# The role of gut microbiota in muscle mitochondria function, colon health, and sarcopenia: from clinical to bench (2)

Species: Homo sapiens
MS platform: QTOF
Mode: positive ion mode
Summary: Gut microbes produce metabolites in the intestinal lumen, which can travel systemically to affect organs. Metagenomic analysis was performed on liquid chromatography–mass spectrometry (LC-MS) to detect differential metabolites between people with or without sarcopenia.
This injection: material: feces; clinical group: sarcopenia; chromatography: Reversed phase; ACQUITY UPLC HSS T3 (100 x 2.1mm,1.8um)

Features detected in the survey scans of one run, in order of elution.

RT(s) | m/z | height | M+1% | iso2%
226 | 311.148 | 1.7e3 | 22 | -
226 | 335.146 | 1.0e3 | - | -
226 | 313.165 | 9.8e2 | - | -
226 | 237.110 | 7.1e2 | - | -
226 | 265.152 | 6.3e2 | - | -
226 | 149.060 | 6.1e2 | - | -
226 | 165.054 | 5.4e2 | - | -
226 | 139.039 | 4.6e2 | - | -
226 | 227.174 | 4.6e2 | - | -
226 | 648.342 | 4.5e2 | - | -
226 | 213.043 | 3.9e2 | - | -
226 | 283.115 | 3.9e2 | - | -
227 | 692.404 | 1.0e3 | - | -
227 | 292.155 | 8.4e2 | - | -
227 | 355.185 | 7.8e2 | - | -
227 | 761.283 | 6.7e2 | - | -
227 | 109.101 | 4.1e2 | - | -
227 | 244.154 | 3.7e2 | - | -
227 | 323.147 | 3.6e2 | - | -
227 | 262.981 | 3.2e2 | - | -
227 | 251.175 | 1.2e3 | - | -
227 | 479.285 | 3.5e2 | - | -
228 | 372.165 | 5.0e2 | - | -
228 | 265.084 | 4.0e2 | - | -
228 | 105.070 | 3.2e2 | - | -
228 | 279.091 | 1.5e3 | - | -
228 | 310.163 | 1.2e3 | - | -
228 | 288.181 | 1.1e3 | - | -
228 | 313.249 | 1.1e3 | - | -
228 | 149.096 | 8.3e2 | - | -
228 | 189.054 | 6.4e2 | - | -
228 | 145.101 | 4.7e2 | - | -
228 | 163.112 | 4.3e2 | - | -
228 | 104.993 | 4.0e2 | - | -
228 | 363.177 | 3.0e2 | - | -
229 | 191.107 | 7.3e2 | - | -
229 | 107.086 | 5.1e2 | - | -
229 | 297.131 | 4.1e2 | - | -
229 | 356.149 | 3.6e2 | - | -
229 | 657.365 | 1.6e3 | - | -
229 | 287.094 | 1.3e3 | - | -
229 | 289.092 | 4.9e2 | - | -
229 | 312.177 | 4.5e2 | - | -
229 | 290.196 | 3.9e2 | - | -
229 | 673.339 | 3.7e2 | - | -
230 | 148.076 | 1.7e3 | - | -
230 | 208.097 | 1.0e3 | - | -
230 | 230.079 | 8.2e2 | - | -
230 | 341.170 | 6.0e2 | - | -
230 | 363.154 | 4.1e2 | - | -
230 | 205.122 | 4.0e2 | - | -
230 | 427.208 | 1.7e3 | 26 | -
230 | 323.185 | 4.1e2 | - | -
230 | 304.174 | 2.6e2 | - | -
231 | 196.097 | 1.3e3 | - | -
231 | 183.100 | 7.4e2 | - | -
231 | 155.107 | 5.8e2 | - | -
231 | 356.185 | 4.8e2 | - | -
231 | 303.170 | 4.7e2 | - | -
231 | 277.106 | 3.0e2 | - | -
231 | 235.132 | 2.8e2 | - | -
231 | 385.219 | 3.0e2 | - | -
232 | 361.173 | 1.3e3 | - | -
232 | 736.430 | 5.3e2 | - | -
232 | 263.126 | 4.1e2 | - | -
232 | 301.156 | 3.7e2 | - | -
232 | 296.221 | 3.5e2 | - | -
232 | 241.144 | 6.8e2 | - | -
232 | 230.139 | 6.4e2 | - | -
232 | 741.385 | 4.4e2 | - | -
232 | 529.204 | 3.8e2 | - | -
233 | 232.028 | 1.3e3 | - | -
233 | 350.233 | 1.0e3 | 31 | -
233 | 291.123 | 7.9e2 | - | -
233 | 269.141 | 6.8e2 | - | -
233 | 556.258 | 6.0e2 | - | -
233 | 279.120 | 8.1e2 | - | -
233 | 244.028 | 7.1e2 | - | -
233 | 421.305 | 6.8e2 | - | -
233 | 86.507 | 6.0e2 | - | -
233 | 480.201 | 5.8e2 | - | -
234 | 491.190 | 1.3e3 | - | -
234 | 333.131 | 1.1e3 | - | -
234 | 273.063 | 1.1e3 | - | -
234 | 437.301 | 6.1e2 | - | -
234 | 565.215 | 4.8e2 | - | -
234 | 639.280 | 4.5e2 | - | -
234 | 77.039 | 3.7e2 | - | -
234 | 381.187 | 3.6e2 | - | -
234 | 683.308 | 3.3e2 | - | -
234 | 307.165 | 1.5e3 | - | -
234 | 329.147 | 9.7e2 | - | -
234 | 701.391 | 9.0e2 | - | -
235 | 367.115 | 4.4e2 | - | -
235 | 100.076 | 3.7e2 | - | -
235 | 299.147 | 3.6e2 | - | -
235 | 385.197 | 3.4e2 | - | -
235 | 625.321 | 5.5e2 | - | -
235 | 93.070 | 4.2e2 | - | -
236 | 81.070 | 7.8e2 | - | -
236 | 410.116 | 6.9e2 | - | -
236 | 198.113 | 4.1e2 | - | -
236 | 458.222 | 3.9e2 | - | -
236 | 271.154 | 3.8e2 | - | -
236 | 383.204 | 3.7e2 | - | -
236 | 85.065 | 3.6e2 | - | -
236 | 260.112 | 2.9e2 | - | -
236 | 326.160 | 1.3e3 | - | -
236 | 577.284 | 4.6e2 | - | -
237 | 137.060 | 8.0e2 | - | -
237 | 663.358 | 7.1e2 | - | -
237 | 522.246 | 4.5e2 | - | -
237 | 165.054 | 3.9e2 | - | -
237 | 155.070 | 3.9e2 | - | -
237 | 141.040 | 3.7e2 | - | -
237 | 125.096 | 3.6e2 | - | -
237 | 326.178 | 1.7e3 | - | -
237 | 126.091 | 1.3e3 | - | -
237 | 522.212 | 1.0e3 | - | -
237 | 200.091 | 5.4e2 | - | -
237 | 780.455 | 5.0e2 | - | -
237 | 224.128 | 5.0e2 | - | -
237 | 337.165 | 4.7e2 | - | -
237 | 232.070 | 4.7e2 | - | -
237 | 305.185 | 4.3e2 | - | -
237 | 241.105 | 3.7e2 | - | -
237 | 55.054 | 3.5e2 | - | -
237 | 296.222 | 3.3e2 | - | -
237 | 391.184 | 3.3e2 | - | -
237 | 477.269 | 3.1e2 | - | -
237 | 309.170 | 2.5e2 | - | -
238 | 230.073 | 1.4e3 | - | -
238 | 180.102 | 7.3e2 | - | -
238 | 458.264 | 3.8e2 | - | -
238 | 205.122 | 3.6e2 | - | -
238 | 163.133 | 2.8e2 | - | -
238 | 329.099 | 1.2e3 | - | -
238 | 380.243 | 6.8e2 | - | -
238 | 297.168 | 5.2e2 | - | -
239 | 83.086 | 5.1e2 | - | -
239 | 199.133 | 3.1e2 | - | -
239 | 361.247 | 2.7e2 | - | -
239 | 146.117 | 2.7e2 | - | -
239 | 363.130 | 9.7e2 | - | -
239 | 745.416 | 6.8e2 | - | -
239 | 649.342 | 4.1e2 | - | -
239 | 338.150 | 3.4e2 | - | -
239 | 81.033 | 3.1e2 | - | -
239 | 379.250 | 2.6e2 | - | -
240 | 524.214 | 1.3e3 | - | -
240 | 502.233 | 1.2e3 | - | -
240 | 295.152 | 8.1e2 | - | -
240 | 220.169 | 6.1e2 | - | -
240 | 329.147 | 1.7e3 | 23 | -
240 | 378.155 | 8.7e2 | - | -
240 | 136.076 | 8.3e2 | - | -
240 | 202.050 | 7.5e2 | - | -
240 | 268.153 | 5.1e2 | - | -
241 | 239.126 | 8.9e2 | - | -
241 | 226.144 | 5.8e2 | - | -
241 | 360.231 | 3.4e2 | - | -
241 | 158.117 | 1.4e3 | - | -
241 | 270.170 | 1.2e3 | - | -
241 | 355.185 | 8.5e2 | - | -
241 | 321.177 | 8.5e2 | - | -
241 | 242.211 | 5.4e2 | - | -
241 | 859.373 | 4.7e2 | - | -
241 | 265.142 | 4.2e2 | - | -
241 | 815.348 | 2.9e2 | - | -
242 | 310.163 | 1.7e3 | - | -
242 | 269.101 | 1.6e3 | - | -
242 | 247.119 | 1.6e3 | - | -
242 | 288.181 | 1.1e3 | - | -
242 | 273.167 | 8.1e2 | - | -
242 | 345.180 | 7.7e2 | - | -
242 | 255.159 | 6.0e2 | - | -
242 | 230.093 | 5.3e2 | - | -
242 | 400.136 | 4.4e2 | - | -
242 | 381.189 | 3.2e2 | - | -
242 | 97.065 | 2.8e2 | - | -
242 | 219.065 | 9.1e2 | - | -
242 | 187.086 | 6.5e2 | - | -
242 | 308.149 | 4.9e2 | - | -
243 | 181.122 | 8.8e2 | - | -
243 | 320.165 | 8.3e2 | - | -
243 | 204.174 | 4.7e2 | - | -
243 | 199.132 | 4.1e2 | - | -
243 | 191.070 | 3.0e2 | - | -
243 | 306.133 | 1.6e3 | - | -
243 | 349.248 | 1.2e3 | - | -
243 | 789.443 | 4.2e2 | - | -
243 | 288.123 | 3.9e2 | - | -
243 | 183.138 | 3.0e2 | - | -
244 | 328.115 | 1.2e3 | - | -
244 | 784.487 | 1.2e3 | - | -
244 | 263.137 | 9.2e2 | - | -
244 | 350.233 | 5.7e2 | - | -
244 | 100.076 | 4.6e2 | - | -
244 | 412.234 | 1.2e3 | - | -
244 | 222.076 | 1.2e3 | - | -
